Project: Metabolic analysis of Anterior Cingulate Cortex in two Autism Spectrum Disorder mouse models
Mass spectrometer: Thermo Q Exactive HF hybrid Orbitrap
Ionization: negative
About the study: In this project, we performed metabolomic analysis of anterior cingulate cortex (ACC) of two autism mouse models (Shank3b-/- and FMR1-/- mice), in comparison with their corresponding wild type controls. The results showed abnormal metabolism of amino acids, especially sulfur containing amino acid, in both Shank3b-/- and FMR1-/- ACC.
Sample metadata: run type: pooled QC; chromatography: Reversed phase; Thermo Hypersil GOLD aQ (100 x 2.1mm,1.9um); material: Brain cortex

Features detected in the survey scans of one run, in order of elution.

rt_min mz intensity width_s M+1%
1.65 255.2277 1.3e5 5 -
1.65 235.9058 2.0e5 2 -
1.65 234.9083 1.4e5 2 -
1.65 116.9055 1.1e5 7 -
1.66 235.9856 1.7e5 25 -
1.66 234.9873 1.5e5 25 -
1.66 116.9514 1.3e5 4 -
1.68 236.0430 1.5e5 3 -
1.68 230.0474 3.3e5 10 -
1.69 246.0213 3.6e5 8 -
1.69 235.0373 9.8e4 2 -
1.69 162.9345 9.1e4 7 -
1.69 210.0081 1.4e5 13 -
1.69 236.0356 1.3e5 2 -
1.70 116.9326 1.1e5 8 -
1.71 116.9513 1.6e5 4 -
1.71 235.9124 1.3e5 1 -
1.71 150.0400 1.9e5 10 -
1.71 232.0057 9.8e4 8 -
1.71 237.9776 1.6e5 6 -
1.71 210.9318 9.6e4 27 -
1.71 216.0318 8.4e4 9 -
1.72 287.9806 1.3e5 13 -
1.73 324.0065 3.2e5 11 -
1.73 325.0043 5.4e5 11 -
1.73 326.0008 1.3e5 11 -
1.73 310.9884 1.3e5 10 -
1.74 236.0364 1.9e5 3 -
1.74 211.9295 1.4e5 410 -
1.75 222.1352 5.2e5 57 -
1.75 286.9825 9.7e4 15 -
1.75 290.0438 9.3e4 45 -
1.76 213.9089 1.8e5 30 -
1.76 263.9854 9.5e4 10 -
1.78 234.9621 1.2e5 21 -
1.78 162.9344 1.1e5 5 -
1.79 235.9059 1.8e5 3 -
1.79 234.9085 1.4e5 4 -
1.79 234.9119 1.7e5 17 -
1.79 116.9239 8.5e4 8 -
1.80 204.9427 2.8e5 60 -
1.81 237.9779 1.5e5 18 -
1.82 278.0443 1.3e5 11 -
1.83 236.0423 2.1e5 6 -
1.83 235.0441 1.4e5 8 -
1.84 469.1017 1.3e5 17 -
1.85 280.2370 1.5e5 634 -
1.85 162.9398 9.8e4 53 -
1.85 180.1124 9.5e4 9 -
1.86 242.0789 9.4e5 13 -
1.87 234.9901 1.3e5 26 -
1.87 233.0088 1.0e5 13 -
1.87 116.9335 1.0e5 10 -
1.87 257.2400 9.8e4 643 -
1.88 116.9526 1.8e5 8 -
1.88 262.0702 1.5e5 11 -
1.88 235.0387 1.4e5 5 -
1.88 243.0821 9.7e4 12 -
1.88 157.9451 9.2e4 52 -
1.89 162.9345 1.4e5 25 -
1.89 163.0404 1.1e5 12 -
1.89 356.0293 2.8e5 12 -
1.89 349.9474 1.0e5 13 -
1.89 160.9719 9.5e4 9 -
1.90 160.9007 8.3e4 6 -
1.90 343.0113 1.1e5 12 -
1.91 357.0269 4.2e5 12 -
1.91 235.9599 2.3e5 354 -
1.91 151.0190 1.2e5 5 -
1.91 116.9240 9.9e4 3 -
1.92 237.9168 3.2e5 43 -
1.93 181.0704 9.1e5 12 5
1.93 358.0239 1.1e5 10 -
1.93 135.0448 1.1e5 5 -
1.94 135.0612 5.0e5 1 -
1.94 142.9253 3.5e5 67 -
1.94 116.9067 1.8e5 6 -
1.94 333.9736 1.2e5 14 -
1.94 180.0246 1.1e5 7 -
1.94 239.9132 2.6e5 43 -
1.94 433.0447 1.1e5 8 -
1.95 309.0263 1.2e5 10 -
1.95 180.0222 1.0e5 10 -
1.95 235.9564 9.9e4 8 -
1.96 114.9344 6.1e5 283 -
1.96 297.9758 1.0e5 12 -
1.97 293.0525 1.7e5 10 -
1.97 235.9121 1.5e5 6 -
1.97 428.9304 1.3e5 12 41
1.97 136.0288 7.6e5 12 6
1.97 404.0041 1.3e5 9 -
1.97 160.9730 9.6e4 27 -
1.97 403.0063 9.1e4 9 -
1.97 160.9438 9.0e4 22 -
1.97 309.0474 8.8e4 9 -
1.97 248.9572 8.5e4 11 -
1.98 252.9677 6.7e5 13 9
1.98 387.0114 1.3e5 8 -
1.99 311.9916 6.0e5 13 -
1.99 310.9940 4.8e5 14 -
1.99 388.0091 1.2e5 10 -
1.99 108.0207 1.0e5 12 -
2.00 217.0347 2.7e5 14 -
2.00 312.9884 1.9e5 12 -
2.00 237.9550 1.9e5 13 -
2.00 150.0188 1.6e5 14 -
2.00 327.9868 9.4e5 12 -
2.00 236.9770 8.9e5 541 -
2.00 152.0239 2.6e5 11 -
2.00 251.9521 1.4e5 11 -
2.00 427.9327 1.2e5 14 -
2.00 313.9710 1.1e5 13 -
2.01 326.9892 5.5e5 12 -
2.01 328.9833 1.9e5 12 -
2.01 379.1016 1.3e5 5 -
2.01 236.9573 1.2e5 16 -
2.01 118.9331 1.1e5 241 -
2.01 487.9541 9.7e4 12 -
2.02 151.0587 2.0e5 6 -
2.02 135.0058 1.4e5 3 -
2.02 173.0823 1.4e5 15 -
2.02 224.9469 9.6e4 13 -
2.03 135.0259 2.6e5 6 -
2.03 151.0338 1.3e5 5 -
2.04 118.9273 3.7e5 282 -
2.04 151.0316 1.4e5 9 -
2.05 117.0561 3.6e5 7 -
2.05 116.9327 1.7e5 8 -
2.06 116.9071 1.5e5 7 -
2.08 235.9051 1.8e5 4 -
2.08 234.9079 1.4e5 7 -
2.09 235.9090 2.4e5 10 -
2.09 234.9118 1.8e5 10 -
2.09 203.9464 1.8e5 48 -
2.11 130.0620 1.9e5 6 -
2.11 235.9121 1.6e5 2 -
2.12 303.0841 3.5e5 13 -
2.13 342.9882 3.5e5 13 17
2.13 360.9986 3.2e5 12 20
2.13 289.0683 2.9e5 12 -
2.13 374.1575 9.6e4 5 -
2.13 279.0394 5.1e5 8 -
2.13 237.9733 2.3e5 404 -
2.13 200.0568 2.0e5 14 -
2.13 281.0365 1.7e5 8 -
2.14 306.0586 6.0e5 8 9
2.14 130.9445 1.1e6 19 -
2.14 386.9952 2.5e5 13 19
2.14 110.0251 1.4e5 15 -
2.15 234.9901 1.5e5 374 -
2.15 368.9844 1.4e5 12 -
2.15 245.0671 1.2e5 14 -
2.15 375.0144 3.0e5 8 -
2.15 175.9632 9.3e4 330 -
2.16 131.9448 1.3e5 16 -
2.16 240.9689 2.3e5 455 -
2.16 360.0013 2.0e5 14 -
2.16 359.0038 1.9e5 13 -
2.17 238.9693 8.8e5 501 -
2.17 235.9086 2.5e5 2 -
2.18 116.9055 1.8e5 4 -
2.18 242.9933 9.3e4 12 -
2.18 234.9116 1.8e5 3 -
2.20 176.9612 8.8e4 347 -
2.20 116.9070 1.4e5 3 -
2.22 160.9728 8.5e4 9 -
2.22 369.9257 9.3e5 313 -
2.22 368.9279 3.2e5 306 -
2.22 356.9077 2.4e5 231 -
2.22 372.9194 9.4e4 248 -
2.25 181.0511 2.5e5 9 -
2.25 141.9290 1.1e5 48 -
2.27 116.9517 1.8e5 8 -
2.27 234.9873 1.6e5 64 -
2.28 247.0264 1.8e5 7 -
2.28 294.0286 9.9e4 7 -
2.29 248.0239 1.4e5 8 -
2.29 440.9995 1.0e5 7 -
2.30 308.0440 5.0e5 8 14
2.30 191.9843 4.2e5 512 -
2.30 236.0426 1.9e5 7 -
2.30 228.0649 1.3e5 7 -
2.30 162.9314 6.5e5 102 -
2.30 293.0321 6.1e5 7 -
2.30 212.0909 4.6e5 8 -
2.30 246.0287 3.6e5 8 -
2.30 235.0441 1.5e5 5 -
2.30 441.9972 1.3e5 8 -
2.30 258.9586 9.6e4 5 -
2.30 163.9317 9.0e4 54 -
2.30 364.1053 8.8e4 4 -
2.30 377.1235 2.2e5 5 -
2.31 378.1212 3.8e5 5 -
2.31 198.0750 1.1e5 7 -
2.31 483.0102 9.7e4 7 -
2.31 283.0035 8.5e4 6 -
2.31 292.0343 2.9e5 8 -
2.31 131.0851 1.3e5 6 -
2.31 389.0510 8.2e4 8 -
2.33 308.0530 1.0e5 6 -
